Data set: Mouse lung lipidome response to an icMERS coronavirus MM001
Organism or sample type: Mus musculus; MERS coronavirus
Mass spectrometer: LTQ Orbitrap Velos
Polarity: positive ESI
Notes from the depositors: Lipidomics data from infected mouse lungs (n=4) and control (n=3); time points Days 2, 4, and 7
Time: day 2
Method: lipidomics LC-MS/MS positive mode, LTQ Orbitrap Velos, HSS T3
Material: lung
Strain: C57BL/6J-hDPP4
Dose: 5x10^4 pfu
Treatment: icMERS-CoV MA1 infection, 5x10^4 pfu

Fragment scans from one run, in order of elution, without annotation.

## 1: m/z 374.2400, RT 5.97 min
311.198:999 356.247:792 357.222:439 329.198:379 293.244:172 291.253:145 339.163:129 300.167:112 88.075:83 122.990:82 169.199:82 298.210:73 271.256:70 310.369:67 316.336:66 338.247:66 292.247:62 313.968:60 276.296:56 342.307:56 111.138:53 253.220:51

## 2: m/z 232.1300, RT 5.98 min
215.177:999 204.213:128 158.183:117 197.218:99 187.219:74 200.139:61 190.184:53 122.097:52 188.090:43 174.222:39 131.151:32 123.146:26 202.193:25 176.836:23 168.953:23 121.110:22 175.080:18 86.076:16 154.133:16 148.160:16 196.251:15 113.081:11

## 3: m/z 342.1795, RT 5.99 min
297.277:999 325.276:817 324.323:653 244.226:386 307.313:356 279.234:300 310.223:258 226.248:164 139.158:126 257.250:124 154.167:112 170.115:102 296.004:99 298.324:98 99.134:91 300.361:90 220.207:85 172.164:81 169.021:78 258.291:76 157.203:72 240.164:71

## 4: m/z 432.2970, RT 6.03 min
415.332:999 414.341:392 369.293:322 387.328:141 397.288:92 400.207:89 351.254:81 321.134:59 322.949:55 309.164:49 123.077:41 169.100:40 372.307:34 388.374:33 356.369:31 334.268:31 396.309:30 359.259:28 153.159:28 183.237:27 124.946:26 358.290:25

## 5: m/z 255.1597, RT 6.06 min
237.223:999 154.129:471 195.182:292 238.228:250 219.243:161 227.173:131 123.089:120 137.095:103 181.156:103 209.248:94 194.243:90 102.133:68 223.197:68 240.212:63 213.195:53 197.212:53 196.207:52 199.247:46 170.131:44 179.126:42 212.266:40 177.145:40

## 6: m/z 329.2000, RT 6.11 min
311.256:999 284.227:475 297.155:313 253.107:270 255.171:193 269.234:178 283.321:144 183.198:144 201.200:137 227.217:125 301.136:122 251.074:114 312.207:109 293.331:104 271.298:95 270.224:90 273.255:60 266.259:59 239.168:59 216.174:57 213.216:56 169.176:53

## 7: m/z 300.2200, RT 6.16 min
115.076:999 300.220:934 202.144:564 194.009:420 184.133:299 226.180:196 172.133:108 97.065:106 282.191:81 111.081:77 154.123:67 282.244:63 140.107:62 216.148:57 242.069:52 137.096:50 129.092:40 200.127:40 109.101:39 201.161:37 123.081:37 170.138:36

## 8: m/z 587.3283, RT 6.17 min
423.177:999 142.086:913 323.160:476 321.109:228 506.250:214 307.166:202 339.119:165 492.234:155 395.182:144 293.113:128 307.093:128 404.182:122 263.103:121 311.124:118 390.167:110 422.193:105 405.166:104 377.171:94 391.151:92 102.092:81 337.176:77 251.103:74

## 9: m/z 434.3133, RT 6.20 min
333.230:999 389.228:515 416.306:148 417.272:87 371.280:67 333.861:61 402.264:49 359.170:41 123.136:30 376.330:23 390.127:23 325.072:19 398.422:19 374.275:18 99.056:18 353.299:17 357.275:16 302.345:16 332.211:16 320.661:15 169.152:14 350.239:14

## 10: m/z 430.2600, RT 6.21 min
412.333:999 385.280:988 367.282:848 413.317:564 332.268:298 321.078:268 349.279:259 384.389:242 398.299:231 342.184:178 395.357:163 370.273:145 309.340:133 353.242:132 325.326:123 318.954:120 366.350:112 327.247:111 421.916:109 372.315:103 307.134:99 169.160:94

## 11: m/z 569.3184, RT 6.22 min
142.086:999 423.177:789 323.160:418 339.119:244 321.108:237 307.166:216 293.113:170 307.093:170 263.103:154 311.124:148 506.249:145 404.182:127 184.073:125 395.182:124 422.193:119 390.167:113 102.092:106 405.165:96 377.171:94 391.151:92 251.103:79 492.234:77

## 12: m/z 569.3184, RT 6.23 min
524.311:999 468.333:307 423.268:240 492.332:75 506.354:74 323.255:38 551.497:24 422.388:17 395.255:16 311.213:11 281.253:10

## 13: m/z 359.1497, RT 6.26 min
251.173:999 341.273:726 267.148:584 249.141:360 127.058:300 91.073:275 145.070:156 97.037:137 231.071:94 105.130:78 219.111:75 342.231:70 299.316:69 201.200:65 313.350:61 109.113:61 314.348:52 192.230:50 85.111:50 323.355:47 327.334:41 123.128:36

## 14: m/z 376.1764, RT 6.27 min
91.054:999 147.065:573 359.231:451 275.175:335 358.212:333 123.080:201 292.130:182 331.210:166 168.086:134 170.136:133 107.049:126 215.160:121 96.969:118 290.709:115 207.916:112 211.021:105 211.012:105

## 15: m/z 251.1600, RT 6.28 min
123.104:999 233.182:616 215.177:369 191.161:254 187.183:237 175.121:109 195.143:83 159.133:82 113.050:79 209.153:76 205.134:58 147.152:54 193.187:54 223.241:48 151.189:35 149.111:33 197.216:32 171.158:30 234.064:29 127.131:27 177.116:23 137.145:22

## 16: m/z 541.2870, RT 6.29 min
524.354:999 523.370:504 481.282:307 532.586:214 483.452:155 509.512:125 467.302:101 409.378:83 356.268:83 355.352:72 534.757:70 453.359:65 369.255:60 505.455:59 323.220:59 309.236:57 440.394:53 421.449:51 478.453:50 411.366:47 423.240:47 353.232:46

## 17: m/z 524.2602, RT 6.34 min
506.353:999 423.261:904 492.320:548 507.403:322 353.216:288 281.257:257 478.361:165 323.332:136 462.378:100 395.334:95 496.417:88 377.290:83 394.343:80 464.391:79 251.239:77 391.303:66 422.357:64 474.279:63 379.271:58 293.176:50 489.401:50 488.439:50

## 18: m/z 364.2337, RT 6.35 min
346.249:999 292.202:305 237.172:188 332.222:59 264.161:55 346.202:43 139.112:40 194.091:33 235.108:30 138.091:29 280.170:25 140.143:25 232.133:24 152.072:22 328.240:21 291.248:21 280.131:20 97.065:20 250.143:19 113.059:18 180.137:18 101.060:17

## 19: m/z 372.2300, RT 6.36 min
288.215:999 327.243:503 354.269:413 309.206:340 355.242:327 289.223:114 340.141:97 269.276:96 337.356:75 326.309:60 256.184:58 270.188:51 291.314:41 274.216:41 298.240:36 312.320:36 156.205:36 169.212:33 170.192:30 314.279:30 283.339:27 171.132:25

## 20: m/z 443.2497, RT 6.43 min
425.335:999 426.339:758 385.245:540 398.322:323 411.257:309 383.219:259 369.220:186 380.323:165 330.224:154 169.127:115 367.308:110 397.350:102 353.297:97 311.347:97 183.151:92 201.245:89 355.288:86 313.372:84 407.345:80 309.323:78 255.207:77 271.266:77

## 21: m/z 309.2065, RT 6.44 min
309.203:999 123.081:560 263.201:437 291.196:341 245.190:296 291.245:199 109.101:187 121.102:181 137.096:173 113.060:168 140.144:153 273.185:146 163.112:109 233.153:102 177.127:100 251.165:96 291.157:95 225.123:94 125.096:92 139.112:82 149.060:80 107.086:78

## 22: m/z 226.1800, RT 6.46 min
209.200:999 208.153:975 182.234:130 198.236:66 183.978:53 190.187:44 167.181:36 210.056:35 168.213:26 156.120:23 128.125:22 139.119:19 140.163:17 172.099:14 86.114:12 119.950:11 102.115:10

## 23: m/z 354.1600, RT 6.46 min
354.159:999 270.100:185 195.040:114 163.014:97 196.044:95 280.085:68 164.018:60 336.147:39 167.045:32 168.049:30 271.084:29 164.107:17 187.027:13 252.107:9 137.096:9 281.089:9 318.185:8 181.025:8 336.248:7 166.129:7 298.155:7 239.910:7

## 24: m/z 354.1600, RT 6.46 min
252.135:999 251.111:426 336.271:230 309.300:100 196.073:99 337.240:79 270.137:66 195.046:58 322.326:51 253.231:46 269.158:46 319.311:35 291.206:33 211.075:32 167.103:30 296.323:25 318.343:22 258.211:20 164.144:19 256.269:18 271.185:17 308.243:17

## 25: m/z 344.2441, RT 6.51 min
194.009:999 260.139:196 217.095:102 155.118:89 133.086:88 140.107:80 213.168:73 261.122:70 128.052:63 141.091:63 212.165:60 170.138:59 169.134:59 156.122:50 97.065:50 228.158:50 102.092:49 171.145:47 243.075:43 95.086:42 284.115:40 231.177:40

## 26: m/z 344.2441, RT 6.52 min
327.303:999 299.309:453 326.288:433 281.297:355 309.331:225 170.189:119 169.198:110 284.339:94 261.322:86 194.093:75 246.283:68 298.242:58 312.364:58 140.111:53 117.098:53 231.286:48 228.267:47 267.301:43 302.832:41 282.267:39 154.060:38 285.314:37

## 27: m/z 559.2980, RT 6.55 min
524.318:999 541.448:795 499.472:259 501.506:237 542.374:234 523.321:205 527.565:166 483.403:164 427.358:102 485.481:85 514.415:82 540.763:75 550.345:73 418.401:72 443.365:65 471.453:62 311.132:60 327.050:50 458.342:48 429.357:48 551.038:46 500.500:43

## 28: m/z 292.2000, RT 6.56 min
274.232:999 209.177:313 275.288:199 260.240:182 164.159:134 232.211:104 236.103:91 256.303:66 234.153:61 246.252:54 208.173:49 215.237:42 218.261:38 250.256:37 233.290:35 131.141:32 228.270:29 259.287:28 247.275:27 257.211:27 249.274:26 235.115:23

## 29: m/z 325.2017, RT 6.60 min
308.239:999 281.194:610 309.275:445 243.104:374 294.208:255 210.130:174 298.283:135 227.935:123 290.195:118 242.218:100 268.325:95 284.326:90 266.238:80 291.268:75 158.141:61 183.224:59 244.201:57 253.172:54 182.179:47 165.098:45 226.279:44 252.122:42

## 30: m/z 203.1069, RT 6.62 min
185.220:999 161.178:498 175.187:384 147.115:341 143.111:288 162.054:271 133.136:188 145.057:156 109.115:76 107.096:75 129.057:60 140.956:56 176.211:54 187.161:42 105.120:31 148.041:26 177.985:20 143.942:16 117.116:12 155.185:11

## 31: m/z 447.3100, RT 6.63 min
402.338:999 429.371:496 389.356:281 289.124:273 415.318:163 141.139:119 430.423:114 376.433:106 307.165:101 384.287:95 411.451:85 431.245:74 401.318:71 387.352:66 371.357:62 85.103:55 99.073:46 333.345:42 149.080:41 438.403:40 123.125:40 353.369:38

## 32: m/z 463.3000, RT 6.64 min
445.360:999 419.345:985 405.311:507 310.206:433 446.278:393 372.279:391 418.300:386 387.345:354 400.317:217 369.219:190 431.303:173 250.095:157 332.363:122 403.271:116 427.338:99 454.783:77 417.387:72 390.281:71 420.353:70 362.248:70 236.218:69 285.255:62

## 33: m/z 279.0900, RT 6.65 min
279.094:999 149.024:40 261.185:15 261.149:12 149.060:11 123.081:8 109.101:7 163.112:6 243.138:6 221.154:5

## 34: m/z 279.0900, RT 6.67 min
205.075:999 261.196:834 149.026:269 243.197:161 221.139:133 123.132:121 233.206:69 203.237:60 262.173:51 219.236:49 251.214:42 247.182:36 141.078:32 201.217:31 175.227:28 181.172:25 234.167:25 165.149:25 193.152:25 215.176:23 195.166:21 173.226:21

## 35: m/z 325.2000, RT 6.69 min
307.296:999 267.242:229 308.274:154 243.164:153 289.306:126 293.224:112 241.233:103 279.260:99 223.187:93 265.312:89 237.247:70 209.047:59 211.227:49 261.298:46 137.060:45 242.146:44 224.210:39 309.215:39 269.183:35 199.214:34 139.078:30 253.320:29

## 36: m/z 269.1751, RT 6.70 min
251.168:999 169.131:162 233.247:120 223.146:102 209.179:81 195.194:80 237.119:77 123.057:72 252.147:70 211.129:68 109.134:50 241.183:48 227.176:39 181.143:37 213.213:33 205.239:33 224.228:32 113.074:31 167.068:27 185.164:26 165.194:26 151.109:25

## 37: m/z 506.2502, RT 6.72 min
404.236:999 488.363:914 405.271:676 422.288:588 321.182:510 474.297:336 307.190:325 478.372:226 489.432:215 443.359:154 461.399:150 423.338:118 430.359:115 462.425:112 377.221:110 303.130:98 448.346:90 419.416:89 446.316:86 471.383:86 376.300:81 497.679:81

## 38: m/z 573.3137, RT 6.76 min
524.344:999 555.353:329 515.315:208 523.667:102 556.361:87 528.373:74 541.407:69 513.294:58 545.544:56 472.390:53 538.380:50 566.448:44 537.391:43 510.374:38 440.463:30 514.435:29 527.437:29 564.264:27 388.390:25 497.436:23 517.582:23 195.165:20

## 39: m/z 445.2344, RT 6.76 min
113.060:999 222.074:918 257.072:827 190.048:811 344.074:512 250.069:494 245.074:337 417.165:295 206.078:290 329.147:265 369.143:260 218.081:234 140.107:188 327.133:188 109.100:173 275.081:165 193.099:146 123.081:142 434.346:140 291.076:134

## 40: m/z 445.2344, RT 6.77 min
427.355:999 428.987:664 436.939:460 413.290:338 400.284:256 382.291:208 206.168:148 399.261:127 222.140:127 385.261:125 369.321:124 387.404:124 250.199:115 377.345:111 417.154:107 171.211:88 190.000:86 401.235:85 313.240:80 351.394:78 341.225:77 409.317:76

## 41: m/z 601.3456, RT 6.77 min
423.177:999 142.086:830 437.192:481 323.161:476 321.109:235 506.250:235 307.166:208 405.166:177 339.119:172 184.074:167 395.182:164 293.114:134 422.193:127 404.182:126 492.234:124 307.093:120 311.124:113 390.167:108 361.176:98 263.103:98 391.151:98 319.165:94

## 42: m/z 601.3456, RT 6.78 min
524.261:999 500.340:159 423.190:107 538.315:65 524.891:46 583.452:46 492.298:20 499.305:19 506.315:15 569.370:10

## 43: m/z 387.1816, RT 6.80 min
105.048:999 281.099:460 369.279:263 263.103:163 127.008:153 265.142:94 342.251:83 337.284:82 119.127:61 370.225:60 123.135:54 233.174:52 355.264:47 245.125:43 97.137:43 145.107:41 341.303:40 203.214:39 327.239:34 185.154:33 368.400:30 137.118:30

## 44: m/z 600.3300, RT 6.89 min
499.296:999 582.416:500 462.317:207 591.547:70 524.327:68 502.399:58 564.359:52 583.329:45 568.365:34 184.072:34 542.486:30 422.285:21 565.384:20 481.397:17 541.359:15 578.487:12 415.292:12 593.177:11 540.435:11 523.452:10

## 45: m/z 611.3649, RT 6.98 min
285.010:999 356.071:818 286.010:728 149.045:704 221.084:629 355.070:571 113.060:490 222.085:340 239.095:325 299.062:320 282.052:298 300.062:284 281.052:281 401.987:277 419.995:192 133.086:190 400.986:166 142.086:166 266.998:141 167.055:125 539.221:121 184.073:115

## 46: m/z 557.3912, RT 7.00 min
318.181:999 420.250:901 319.165:243 351.192:129 169.134:125 184.074:112 155.118:106 336.190:101 123.080:94 181.097:86 337.176:80 187.143:67 497.308:65 170.142:59 133.086:58 97.065:57 301.147:56 322.112:50 115.076:49 156.102:45 425.250:45 113.060:42

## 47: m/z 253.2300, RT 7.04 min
235.174:999 217.157:217 195.085:101 225.190:87 193.130:71 197.080:68 123.089:66 189.173:55 125.083:42 211.200:39 175.114:39 179.227:39 221.149:34 236.177:34 113.103:28 155.147:27 137.094:26 115.091:26 177.182:24 139.148:24 121.136:21 109.056:20

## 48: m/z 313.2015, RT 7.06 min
128.053:999 313.199:361 130.049:94 165.088:77 129.057:68 271.167:57 95.085:50 179.104:48 169.133:46 200.128:45 123.117:35 215.175:31 183.149:30 295.248:30 138.128:29 295.167:28 109.101:26 149.096:24 239.161:24 277.216:22 135.117:21 281.172:19

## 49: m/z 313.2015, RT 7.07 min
295.282:999 296.273:160 281.272:142 257.303:137 253.312:135 269.314:134 215.205:132 267.185:123 255.248:112 271.288:94 183.207:94 212.185:81 205.165:68 169.177:60 268.288:57 138.152:52 191.184:51 181.224:47 123.126:43 254.144:40 170.086:40 165.190:37

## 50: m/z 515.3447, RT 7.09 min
497.410:999 515.340:498 498.346:293 483.375:255 457.369:156 425.310:147 470.353:128 455.213:125 479.499:122 439.476:92 443.229:91 123.165:89 441.334:74 507.019:73 385.343:70 434.351:57 255.252:55 452.391:54 203.248:53 465.454:47 213.188:47 480.370:44

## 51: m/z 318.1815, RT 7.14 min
300.259:999 301.331:475 235.164:401 101.048:236 282.274:100 169.116:96 290.247:96 151.187:89 139.148:68 202.208:65 233.278:59 193.116:56 185.228:53 102.121:53 276.322:51 301.993:49 207.162:45 195.223:45 199.830:45 265.185:44 286.301:43 171.222:42

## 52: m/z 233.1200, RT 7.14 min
233.118:999 215.107:441 149.060:171 187.112:139 205.122:115 159.081:50 215.144:40 173.096:28 177.091:27 187.075:26 111.044:25 189.128:23 175.112:21 135.081:19 191.106:19 191.143:18 161.096:16 151.112:14 205.087:14 149.097:13 205.159:13 163.075:11

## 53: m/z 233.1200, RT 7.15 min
215.131:999 205.138:291 187.108:226 189.216:153 151.178:147 191.172:124 149.103:120 175.180:105 177.049:101 163.072:51 197.246:45 137.177:43 133.150:34 111.100:32 145.123:30 159.178:30 121.135:27 157.182:27 216.039:26 109.997:23 81.103:22 135.134:21

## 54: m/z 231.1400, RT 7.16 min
203.202:999 175.157:794 189.198:560 213.205:495 135.061:461 109.122:366 149.094:347 187.208:294 173.127:180 161.139:166 147.114:67 113.117:48 185.232:48 121.119:43 170.867:39 176.083:29 214.269:28 190.112:27 85.097:20 135.880:18 157.161:17 202.178:13

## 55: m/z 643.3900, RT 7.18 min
542.431:999 635.077:389 524.361:262 625.596:135 541.782:66 423.277:59 538.270:36 626.674:24 221.250:22 636.466:19 611.385:18 523.518:16 585.434:16 607.493:16 506.310:15 492.359:15 583.479:14 599.460:12 295.962:12

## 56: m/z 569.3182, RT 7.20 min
142.086:999 423.177:735 323.160:415 321.109:238 307.166:228 339.119:224 307.093:170 506.250:153 311.124:150 293.113:146 263.103:137 404.182:123 395.182:119 102.092:115 422.192:110 405.166:107 390.166:105 377.171:94 391.151:74 294.097:74 251.103:73 319.165:71

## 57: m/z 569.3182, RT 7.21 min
524.348:999 468.326:289 423.279:258 492.341:77 506.329:64 323.204:43 523.162:31 395.364:20 468.946:12

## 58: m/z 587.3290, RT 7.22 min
142.086:999 423.177:987 323.160:478 506.250:231 339.119:210 307.165:205 321.109:179 395.181:160 307.093:144 492.234:133 404.181:127 293.113:116 263.102:111 311.124:110 390.167:109 422.192:99 391.151:93 405.166:92 377.170:85 319.166:78 102.091:78 365.172:76

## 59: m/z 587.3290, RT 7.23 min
524.289:999 423.202:126 486.337:105 569.474:59 500.363:48 524.972:47 523.100:24 506.363:24 492.315:20 468.351:19 555.236:13 529.383:11 510.367:10 323.090:10

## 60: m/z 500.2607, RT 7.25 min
283.093:999 170.081:875 264.098:371 212.092:290 211.108:274 255.097:209 367.150:192 282.109:189 295.165:182 197.092:180 184.097:170 215.102:154 209.092:145 182.081:133 151.087:122 123.081:112 117.091:109 152.070:106 179.081:94 237.087:90 366.167:74 281.150:69
